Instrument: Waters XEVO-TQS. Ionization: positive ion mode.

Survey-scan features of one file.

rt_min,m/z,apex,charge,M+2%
8.45,792.506,1.3e8,-,-
8.48,760.497,1.3e8,-,-
8.48,756.144,1.3e8,-,-
8.48,756.208,1.3e8,-,-
8.48,756.272,1.3e8,-,-
8.48,756.592,1.3e8,-,-
8.48,756.656,1.3e8,-,-
8.48,792.058,1.3e8,-,-
8.48,792.122,1.3e8,-,-
8.48,792.186,1.3e8,-,-
8.48,792.570,1.3e8,-,-
8.48,792.634,1.3e8,-,-
8.48,833.222,1.3e8,-,-
8.51,756.080,1.3e8,-,-
8.51,756.720,1.3e8,-,-
8.51,756.784,1.3e8,-,-
8.51,791.994,1.3e8,-,-
8.51,793.339,1.3e8,-,-
8.51,792.762,1.3e8,-,-
8.51,792.890,1.3e8,-,-
8.51,793.018,1.3e8,-,-
8.51,793.082,1.3e8,-,-
8.51,793.147,1.3e8,-,-
8.51,793.275,1.3e8,-,-
8.51,832.902,1.3e8,-,-
8.51,832.005,1.3e8,-,-
8.51,784.696,1.3e8,-,-
8.55,760.625,1.3e8,-,-
8.55,764.210,1.3e8,-,-
8.55,756.016,1.3e8,-,-
8.55,756.848,1.3e8,-,-
8.55,757.040,1.3e8,-,-
8.55,757.104,1.3e8,-,-
8.55,757.168,1.3e8,-,-
8.55,757.232,1.3e8,-,-
8.55,757.296,1.3e8,-,-
8.55,764.274,1.3e8,-,-
8.55,783.992,1.3e8,-,-
8.55,782.007,1.3e8,-,-
8.55,782.840,1.3e8,-,-
8.55,782.904,1.3e8,-,-
8.55,782.968,1.3e8,-,-
8.55,783.032,1.3e8,-,-
8.55,783.096,1.3e8,-,-
8.55,764.338,1.3e8,-,-
8.55,764.402,1.3e8,-,-
8.55,793.467,1.3e8,-,-
8.55,793.403,1.3e8,-,-
8.55,792.698,1.3e8,-,-
8.55,792.826,1.3e8,-,-
8.55,792.955,1.3e8,-,-
8.55,793.211,1.3e8,-,-
8.55,833.542,1.3e8,-,-
8.55,833.606,1.3e8,-,-
8.55,833.670,1.3e8,-,-
8.55,833.734,1.3e8,-,-
8.55,833.798,1.3e8,-,-
8.55,831.941,1.3e8,-,-
8.55,786.361,1.3e8,-,-
8.55,786.489,1.3e8,-,-
8.55,786.233,1.3e8,-,-
8.55,786.553,1.3e8,-,-
8.55,784.888,1.3e8,-,-
8.55,784.952,1.3e8,-,-
8.55,785.016,1.3e8,-,-
8.58,760.561,1.3e8,-,-
8.58,764.018,1.3e8,-,-
8.58,764.082,1.3e8,-,-
8.58,764.146,1.3e8,-,-
8.58,757.872,1.3e8,-,-
8.58,756.912,1.3e8,-,-
8.58,756.976,1.3e8,-,-
8.58,783.160,1.3e8,-,-
8.58,764.466,1.3e8,-,-
8.58,764.530,1.3e8,-,-
8.58,764.594,1.3e8,-,-
8.58,764.722,1.3e8,-,-
8.58,764.658,1.3e8,-,-
8.62,763.954,1.3e8,-,-
8.62,783.224,1.3e8,-,-
8.62,783.288,1.3e8,-,-
8.62,783.352,1.3e8,-,-
8.62,765.299,1.3e8,-,-
8.62,765.363,1.3e8,-,-
8.62,765.427,1.3e8,-,-
8.62,765.491,1.3e8,-,-
8.62,765.235,1.3e8,-,-
8.62,764.786,1.3e8,-,-
8.62,764.850,1.3e8,-,-
8.62,764.914,1.3e8,-,-
8.62,764.978,1.3e8,-,-
8.62,765.042,1.3e8,-,-
8.62,765.106,1.3e8,-,-
8.62,765.170,1.3e8,-,-
8.62,786.425,1.3e8,-,-
8.65,763.890,1.3e8,-,-
8.65,783.416,1.3e8,-,-
8.65,783.480,1.3e8,-,-
8.65,765.555,1.3e8,-,-
8.65,765.619,1.3e8,-,-
8.65,765.683,1.3e8,-,-
8.65,786.297,1.3e8,-,-
8.68,772.148,1.3e8,-,-
8.68,772.213,1.3e8,-,-
8.68,772.277,1.3e8,-,-
8.68,772.341,1.3e8,-,-
8.68,772.405,1.3e8,-,-
8.68,772.469,1.3e8,-,-
8.68,772.533,1.3e8,-,-
8.68,772.597,1.3e8,-,-
8.68,772.661,1.3e8,-,-
8.68,772.725,1.3e8,-,-
8.68,772.789,1.3e8,-,-
8.68,783.544,1.3e8,-,-
8.68,781.943,1.3e8,-,-
8.68,772.084,1.3e8,-,-
8.68,765.747,1.3e8,-,-
8.68,765.811,1.3e8,-,-
8.68,765.939,1.3e8,-,-
8.68,766.003,1.3e8,-,-
8.68,766.131,1.3e8,-,-
8.68,623.624,1.3e8,-,-
8.68,623.560,1.3e8,-,-
8.68,623.496,1.3e8,-,-
8.68,623.432,1.3e8,-,-
8.68,623.368,1.3e8,-,-
8.68,623.304,1.3e8,-,-
8.68,623.240,1.3e8,-,-
8.68,623.176,1.3e8,-,-
8.68,810.175,1.3e8,-,-
8.68,810.239,1.3e8,-,-
8.68,810.303,1.3e8,-,-
8.68,810.367,1.3e8,-,-
8.68,810.495,1.3e8,-,-
8.68,810.559,1.3e8,-,-
8.68,786.233,1.3e8,-,-
8.72,760.689,1.3e8,-,-
8.72,760.753,1.3e8,-,-
8.72,744.429,1.3e8,-,-
8.72,744.493,1.3e8,-,-
8.72,744.557,1.3e8,-,-
8.72,744.621,1.3e8,-,-
8.72,744.685,1.3e8,-,-
8.72,783.608,1.3e8,-,-
8.72,783.672,1.3e8,-,-
8.72,783.736,1.3e8,-,-
8.72,783.928,1.3e8,-,-
8.72,765.875,1.3e8,-,-
8.72,766.067,1.3e8,-,-
8.72,766.195,1.3e8,-,-
8.72,766.323,1.3e8,-,-
8.72,766.387,1.3e8,-,-
8.72,766.259,1.3e8,-,-
8.72,744.364,1.3e8,-,-
8.72,744.172,1.3e8,-,-
8.72,744.236,1.3e8,-,-
8.72,744.300,1.3e8,-,-
8.72,810.431,1.3e8,-,-
8.72,810.111,1.3e8,-,-
8.72,786.361,1.3e8,-,-
8.72,790.266,1.3e8,-,-
8.72,790.330,1.3e8,-,-
8.72,790.458,1.3e8,-,-
8.72,790.394,1.3e8,-,-
8.75,783.800,1.3e8,-,-
8.75,809.919,1.3e8,-,-
8.75,809.983,1.3e8,-,-
8.75,810.047,1.3e8,-,-
8.75,811.648,1.3e8,-,-
8.75,811.712,1.3e8,-,-
8.75,811.776,1.3e8,-,-
8.75,811.584,1.3e8,-,-
8.75,811.520,1.3e8,-,-
8.75,810.623,1.3e8,-,-
8.75,810.687,1.3e8,-,-
8.75,810.751,1.3e8,-,-
8.75,810.816,1.3e8,-,-
8.75,810.880,1.3e8,-,-
8.75,810.944,1.3e8,-,-
8.75,811.008,1.3e8,-,-
8.75,811.072,1.3e8,-,-
8.75,811.136,1.3e8,-,-
8.75,811.200,1.3e8,-,-
8.75,811.264,1.3e8,-,-
8.75,811.328,1.3e8,-,-
8.75,811.392,1.3e8,-,-
8.75,811.456,1.3e8,-,-
8.79,783.864,1.3e8,-,-
8.79,781.879,1.3e8,-,-
8.79,809.215,1.3e8,-,-
8.79,809.343,1.3e8,-,-
8.79,809.407,1.3e8,-,-
8.79,809.471,1.3e8,-,-
8.79,809.535,1.3e8,-,-
8.79,809.855,1.3e8,-,-
8.79,812.224,1.3e8,-,-
8.79,812.288,1.3e8,-,-
8.79,812.352,1.3e8,-,-
8.79,812.416,1.3e8,-,-
8.79,812.480,1.3e8,-,-
